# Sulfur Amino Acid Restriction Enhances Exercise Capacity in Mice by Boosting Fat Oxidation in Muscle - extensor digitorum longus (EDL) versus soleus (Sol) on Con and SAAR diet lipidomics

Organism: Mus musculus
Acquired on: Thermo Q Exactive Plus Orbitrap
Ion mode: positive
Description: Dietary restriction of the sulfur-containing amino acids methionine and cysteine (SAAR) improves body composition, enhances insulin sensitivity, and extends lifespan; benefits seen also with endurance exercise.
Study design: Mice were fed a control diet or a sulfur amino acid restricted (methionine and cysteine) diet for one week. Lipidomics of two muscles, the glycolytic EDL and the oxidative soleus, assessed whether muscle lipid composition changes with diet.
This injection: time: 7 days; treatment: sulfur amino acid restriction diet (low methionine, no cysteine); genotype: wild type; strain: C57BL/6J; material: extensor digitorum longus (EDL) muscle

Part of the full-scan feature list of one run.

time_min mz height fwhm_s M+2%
8.15 415.303 5.2e4 9 -
8.15 396.347 4.4e4 18 -
8.15 349.310 3.7e4 13 -
8.15 296.295 3.3e4 6 -
8.17 286.310 3.5e5 12 -
8.17 253.216 1.7e5 27 -
8.17 707.355 1.6e5 10 -
8.17 269.211 9.0e4 37 -
8.17 297.279 7.9e4 13 -
8.17 677.481 6.9e4 10 -
8.17 642.113 4.1e4 6 -
8.17 346.222 3.2e4 103 -
8.20 413.232 3.4e5 12 -
8.20 746.562 2.8e5 13 -
8.20 435.214 1.8e5 12 -
8.20 512.337 8.7e4 12 -
8.20 604.442 7.5e4 15 -
8.20 931.636 6.6e4 9 -
8.20 253.195 5.9e4 16 -
8.20 357.049 5.4e4 6 -
8.20 627.102 5.3e4 7 -
8.20 530.405 3.4e4 6 -
8.20 428.300 3.2e4 18 -
8.22 378.336 3.3e5 15 -
8.22 392.352 2.7e5 16 -
8.22 510.275 2.4e5 9 -
8.22 269.226 2.1e5 13 -
8.22 350.305 2.1e5 28 -
8.22 299.200 1.7e5 19 -
8.22 444.368 1.1e5 10 -
8.22 909.623 9.5e4 10 -
8.22 458.290 9.2e4 18 -
8.22 694.520 7.6e4 10 -
8.22 597.380 7.0e4 9 -
8.22 583.365 6.7e4 6 -
8.22 514.410 5.5e4 43 -
8.22 732.410 5.1e4 7 -
8.22 448.340 5.1e4 6 -
8.22 318.264 4.5e4 148 -
8.22 686.505 4.4e4 10 -
8.22 953.649 4.3e4 6 -
8.22 311.146 4.0e4 107 -
8.22 339.193 3.8e4 6 -
8.25 349.295 2.8e5 9 -
8.25 728.552 1.8e5 10 -
8.25 366.321 1.5e5 10 -
8.25 358.368 1.1e5 10 -
8.25 597.751 7.3e4 9 -
8.25 406.368 6.2e4 16 -
8.25 346.271 6.0e4 12 -
8.25 371.276 5.9e4 6 -
8.25 540.426 5.7e4 15 -
8.25 397.379 5.5e4 16 -
8.25 441.321 5.1e4 10 -
8.25 423.394 5.0e4 9 -
8.25 627.390 4.6e4 7 -
8.25 297.185 4.2e4 6 -
8.25 291.268 4.1e4 13 -
8.25 584.437 4.0e4 16 -
8.25 388.342 3.5e4 6 -
8.25 372.238 3.4e4 12 -
8.27 324.289 3.1e5 16 -
8.27 887.610 1.3e5 10 -
8.27 463.303 1.1e5 10 -
8.27 580.361 9.2e4 12 -
8.27 612.426 6.0e4 10 -
8.27 528.426 5.5e4 46 -
8.30 329.211 1.5e5 15 -
8.30 865.597 1.4e5 12 -
8.30 560.416 7.4e4 15 -
8.30 583.076 6.3e4 9 -
8.30 405.355 4.8e4 12 -
8.30 695.022 4.4e4 9 -
8.30 386.253 3.7e4 109 -
8.30 588.411 3.6e4 9 -
8.32 448.290 3.1e5 9 -
8.32 361.222 3.0e5 9 -
8.32 762.457 2.1e5 10 -
8.32 409.198 2.0e5 13 -
8.32 387.216 1.7e5 12 -
8.32 767.412 1.2e5 10 -
8.32 309.279 1.1e5 12 -
8.32 404.243 8.6e4 16 -
8.32 273.097 8.4e4 7 -
8.32 259.154 8.4e4 7 -
8.32 504.353 8.2e4 13 -
8.32 297.159 6.5e4 6 -
8.32 486.379 5.6e4 22 -
8.32 486.321 5.5e4 13 -
8.32 441.188 4.8e4 7 -
8.32 351.308 4.1e4 24 -
8.32 418.316 4.1e4 16 -
8.32 642.479 3.9e4 6 -
8.32 307.254 3.5e4 15 -
8.32 598.452 3.3e4 7 -
8.35 843.583 2.1e5 10 -
8.35 296.295 8.8e4 10 -
8.35 379.320 7.6e4 19 -
8.35 267.174 5.9e4 7 -
8.35 314.341 5.2e4 9 -
8.35 723.541 5.2e4 7 -
8.35 272.185 4.5e4 149 -
8.35 328.321 3.9e4 9 -
8.37 414.321 2.6e5 12 -
8.37 821.570 2.2e5 10 -
8.37 305.268 9.6e4 10 -
8.37 421.340 8.4e4 7 -
8.37 397.295 7.9e4 10 -
8.37 568.400 7.8e4 9 -
8.37 516.390 6.1e4 18 -
8.37 327.250 5.8e4 9 -
8.37 540.411 5.6e4 16 -
8.37 257.226 3.5e4 13 -
8.39 475.297 2.3e5 12 -
8.39 272.258 1.1e5 22 -
8.39 419.276 8.9e4 12 -
8.39 473.345 8.8e4 10 -
8.39 323.255 8.3e4 15 -
8.39 451.363 7.7e4 9 -
8.39 544.385 7.4e4 12 -
8.39 553.725 6.9e4 7 -
8.39 540.175 6.6e4 6 -
8.39 530.369 6.5e4 22 -
8.39 298.245 5.9e4 10 -
8.39 251.237 5.6e4 15 -
8.39 390.298 5.5e4 25 -
8.39 786.593 5.2e4 9 -
8.39 295.172 5.2e4 7 -
8.39 280.235 3.5e4 13 -
8.39 441.405 3.1e4 12 -
8.42 281.051 2.8e5 9 -
8.42 298.082 2.7e5 9 -
8.42 355.070 2.5e5 9 -
8.42 799.557 2.3e5 10 -
8.42 341.108 1.5e5 10 -
8.42 300.061 1.2e5 10 -
8.42 319.224 9.1e4 18 -
8.42 333.276 7.9e4 9 -
8.42 301.058 7.1e4 7 -
8.42 267.211 7.1e4 18 -
8.42 429.088 5.8e4 7 -
8.42 539.050 5.5e4 7 -
8.42 285.185 5.1e4 7 -
8.42 494.173 4.4e4 6 -
8.42 254.248 3.9e4 7 -
8.42 259.205 3.0e4 13 -
8.44 788.609 3.3e5 10 -
8.44 473.290 2.1e5 12 -
8.44 495.272 1.8e5 12 -
8.44 331.190 1.0e5 9 -
8.44 518.348 7.4e4 21 -
8.44 848.630 6.3e4 22 -
8.44 572.395 6.3e4 10 -
8.44 524.374 5.4e4 7 -
8.44 307.224 4.0e4 45 -
8.47 430.389 2.7e5 12 -
8.47 777.544 2.6e5 10 -
8.47 369.384 8.5e4 12 -
8.47 496.384 7.6e4 13 -
8.47 270.315 7.5e4 10 -
8.47 330.300 6.2e4 16 -
8.47 804.604 6.0e4 13 -
8.47 400.378 5.9e4 9 -
8.47 252.168 4.4e4 20 -
8.47 323.146 4.2e4 113 -
8.47 426.394 3.6e4 13 -
8.49 452.373 2.6e5 10 -
8.49 755.531 2.5e5 12 -
8.49 429.318 1.9e5 10 -
8.49 454.293 1.6e5 9 -
8.49 370.295 1.1e5 13 -
8.49 697.645 7.9e4 10 -
8.49 494.442 4.8e4 9 -
8.49 321.279 3.3e4 16 -
8.52 407.336 2.3e5 10 -
8.52 480.426 6.0e4 9 -
8.52 506.384 4.7e4 9 -
8.52 376.318 4.0e4 9 -
8.52 323.294 3.7e4 6 -
8.52 804.719 3.5e4 6 -
8.52 283.224 3.4e4 6 -
8.52 399.308 2.9e4 17 -
8.54 717.614 3.0e5 11 -
8.54 733.518 3.0e5 11 -
8.54 255.211 2.4e5 11 -
8.54 381.336 2.4e5 11 -
8.54 336.326 1.7e5 12 -
8.54 323.198 1.4e5 14 -
8.54 363.287 1.4e5 11 -
8.54 478.353 1.1e5 11 -
8.54 760.578 1.1e5 15 -
8.54 492.369 9.5e4 11 -
8.54 454.425 9.4e4 14 -
8.54 452.359 6.2e4 11 -
8.54 816.719 4.7e4 9 -
8.54 405.263 4.6e4 8 -
8.54 309.203 4.5e4 11 -
8.54 739.596 4.1e4 8 -
8.54 457.314 3.9e4 6 -
8.54 482.457 3.8e4 11 -
8.54 310.159 3.7e4 7 -
8.54 504.368 3.7e4 8 -
8.54 305.284 3.1e4 8 -
8.54 314.277 3.1e4 14 -
8.54 500.358 3.1e4 23 -
8.57 468.441 9.6e4 12 -
8.57 846.652 6.8e4 11 -
8.57 439.382 6.6e4 25 -
8.57 398.363 4.6e4 17 -
8.57 363.325 3.7e4 6 -
8.57 791.707 3.3e4 8 -
8.59 341.305 3.4e5 40 -
8.59 711.505 2.8e5 11 -
8.59 313.216 6.7e4 24 -
8.59 308.295 5.8e4 26 -
8.59 362.282 5.3e4 11 -
8.59 267.174 4.7e4 9 -
8.59 432.259 3.6e4 102 -
8.59 440.373 3.4e4 11 -
8.59 384.264 2.8e4 8 -
8.59 464.286 2.6e4 21 -
8.62 716.552 1.8e5 15 -
8.62 408.368 8.9e4 12 -
8.62 271.242 6.5e4 21 -
8.62 372.230 5.0e4 9 -
8.62 326.269 4.3e4 6 -
8.62 295.191 3.4e4 45 -
8.62 531.387 3.2e4 9 -
8.62 331.224 3.0e4 6 -
8.62 304.285 2.8e4 23 -
8.62 360.208 2.7e4 24 -
8.64 289.253 3.0e5 18 -
8.64 689.492 2.9e5 11 -
8.64 385.292 2.4e5 9 -
8.64 462.415 1.1e5 12 -
8.64 436.400 9.4e4 12 -
8.64 283.206 8.0e4 18 -
8.64 450.415 7.6e4 12 -
8.64 371.163 2.2e4 14 -
8.67 667.479 3.0e5 11 -
8.67 329.245 6.9e4 21 -
8.67 476.374 4.9e4 9 -
8.67 416.337 3.7e4 23 -
8.67 549.463 3.6e4 6 -
8.67 538.484 3.3e4 14 -
8.67 563.479 3.3e4 6 -
8.67 253.195 2.9e4 12 -
8.69 372.347 6.2e4 14 -
8.69 326.305 5.9e4 24 -
8.69 394.368 3.4e4 12 -
8.69 498.452 2.6e4 15 -
8.69 470.421 2.3e4 14 -
8.72 672.526 3.4e5 17 8
8.72 645.466 2.5e5 11 -
8.72 253.252 8.3e4 40 -
8.72 487.361 7.6e4 12 -
8.72 480.309 4.2e4 8 -
8.72 380.352 3.9e4 18 -
8.72 904.694 3.9e4 9 -
8.72 484.436 3.5e4 20 -
8.74 299.258 1.3e5 42 -
8.74 267.268 5.4e4 75 -
8.74 456.405 5.0e4 23 -
8.74 510.356 4.5e4 8 -
8.74 324.138 4.1e4 11 -
8.74 650.440 2.8e4 6 -
8.77 538.317 3.1e5 11 -
8.77 321.240 2.8e5 60 -
8.77 341.266 2.5e5 9 -
8.77 418.389 9.3e4 11 -
8.77 364.342 7.4e4 11 -
8.77 566.347 5.7e4 76 -
8.77 620.395 5.4e4 9 -
8.77 512.468 3.5e4 12 -
8.77 539.885 3.2e4 20 -
8.77 599.942 3.0e4 79 -
8.77 554.427 2.9e4 11 -
8.77 576.375 2.9e4 23 -
8.77 279.093 2.8e4 23 -
8.77 690.406 2.5e4 20 -
8.77 536.887 2.5e4 8 -
8.77 526.483 2.4e4 6 -
8.79 623.453 2.5e5 11 -
8.79 336.311 1.3e5 9 -
8.79 281.190 1.3e5 9 -
8.79 543.272 8.7e4 12 -
8.79 392.373 5.5e4 11 -
8.79 902.539 4.9e4 42 -
8.79 465.377 4.4e4 117 -
8.79 751.072 3.1e4 66 -
8.79 438.228 2.8e4 17 -
8.79 268.263 2.5e4 14 -
8.79 295.151 2.4e4 15 -
8.82 352.321 3.3e5 17 -
8.82 342.300 6.6e4 32 -
8.82 285.242 6.6e4 15 -
8.82 325.235 4.7e4 9 -
8.82 451.426 4.1e4 9 -
8.82 510.401 3.7e4 21 -
8.82 334.238 3.7e4 8 -
8.82 313.237 3.6e4 24 -
8.82 294.212 3.4e4 9 -
8.82 607.959 3.2e4 85 -
8.82 486.379 2.8e4 26 -
8.82 350.326 2.6e4 20 -
8.82 398.290 2.2e4 9 -
8.85 601.440 2.4e5 11 -
8.85 425.410 7.0e4 14 -
8.85 374.303 6.3e4 14 -
8.85 439.426 4.7e4 11 -
8.85 466.410 4.0e4 11 -
8.85 508.458 3.8e4 9 -
8.85 520.458 3.8e4 8 -
8.85 962.736 3.7e4 8 -
8.85 456.369 3.2e4 23 -
8.85 707.031 3.0e4 26 -
8.85 404.352 2.9e4 8 -
8.87 351.207 2.7e5 9 -
8.87 443.334 2.0e5 12 -
8.87 269.226 2.0e5 11 -
8.87 350.199 1.1e5 9 -
8.87 421.352 1.0e5 14 -
8.87 494.442 4.8e4 9 -
8.87 355.282 2.6e4 9 -
8.90 323.175 2.8e5 9 -
8.90 579.427 2.1e5 11 -
8.90 286.274 9.1e4 12 -
8.90 438.298 8.4e4 9 -
8.90 278.248 6.2e4 18 -
8.90 385.379 3.4e4 6 -
8.90 313.213 3.3e4 8 -
8.90 390.298 3.2e4 9 -
8.90 372.238 2.8e4 69 -
8.90 520.348 2.5e4 20 -
8.90 450.321 2.5e4 9 -
8.90 314.269 2.4e4 23 -
8.90 281.175 2.4e4 11 -
8.92 322.168 9.3e4 9 -
8.92 383.141 9.3e4 11 -
8.92 464.359 8.0e4 11 -
8.92 478.353 7.5e4 11 -
8.92 492.369 6.4e4 14 -
8.92 254.248 5.9e4 12 -
8.92 506.281 5.1e4 8 -
8.92 817.723 3.3e4 9 -
8.92 506.384 3.1e4 20 -
8.92 710.026 3.0e4 76 -
8.92 333.279 2.8e4 9 -
8.92 419.315 2.7e4 11 -
8.92 297.131 2.5e4 23 -
8.95 281.247 1.7e5 32 -
8.95 275.258 6.1e4 11 -
8.95 374.363 3.8e4 8 -
8.95 389.268 3.3e4 11 -
8.95 762.672 3.2e4 9 -
8.95 622.105 2.8e4 9 -
8.95 474.343 2.6e4 32 -
8.97 557.414 1.7e5 11 -
8.97 273.221 1.4e5 18 -
8.97 339.326 7.3e4 13 -
8.97 901.626 5.7e4 10 -
8.97 607.095 3.7e4 8 -
8.97 635.456 2.5e4 13 -
9.00 399.308 1.8e5 10 -
9.00 450.415 1.0e5 12 -
9.00 323.294 7.1e4 12 -
9.00 449.079 6.5e4 7 -
9.00 431.068 4.9e4 6 -
9.00 466.105 4.2e4 6 -
9.00 251.237 3.0e4 12 -
9.00 472.218 2.9e4 29 -
9.00 501.340 2.6e4 15 -
9.00 562.359 2.4e4 11 -
9.00 298.274 2.3e4 17 -
9.02 535.401 1.5e5 10 -
9.02 251.047 1.1e5 10 -
9.02 476.431 9.8e4 10 -
9.02 879.612 9.4e4 10 -
9.02 422.384 8.7e4 12 -
9.02 464.431 6.7e4 12 -
9.02 592.420 3.8e4 6 -
9.02 528.245 3.6e4 19 -
9.02 492.317 3.6e4 77 -
9.02 313.216 3.3e4 9 -
9.02 548.337 3.2e4 70 -
9.02 589.948 3.1e4 86 -
9.02 498.452 3.1e4 10 -
9.02 272.258 3.0e4 24 -
9.02 364.233 2.6e4 33 -
9.02 309.131 2.6e4 33 -
9.02 443.183 2.4e4 18 -
9.02 430.316 2.3e4 17 -
9.05 519.139 2.4e5 9 24
9.05 559.131 2.4e5 10 23
9.05 614.194 1.2e5 9 -
9.05 445.120 1.1e5 10 -
9.05 610.238 1.0e5 7 -
9.05 356.069 7.4e4 9 -
9.05 374.097 6.6e4 7 -
9.05 595.203 6.1e4 7 -
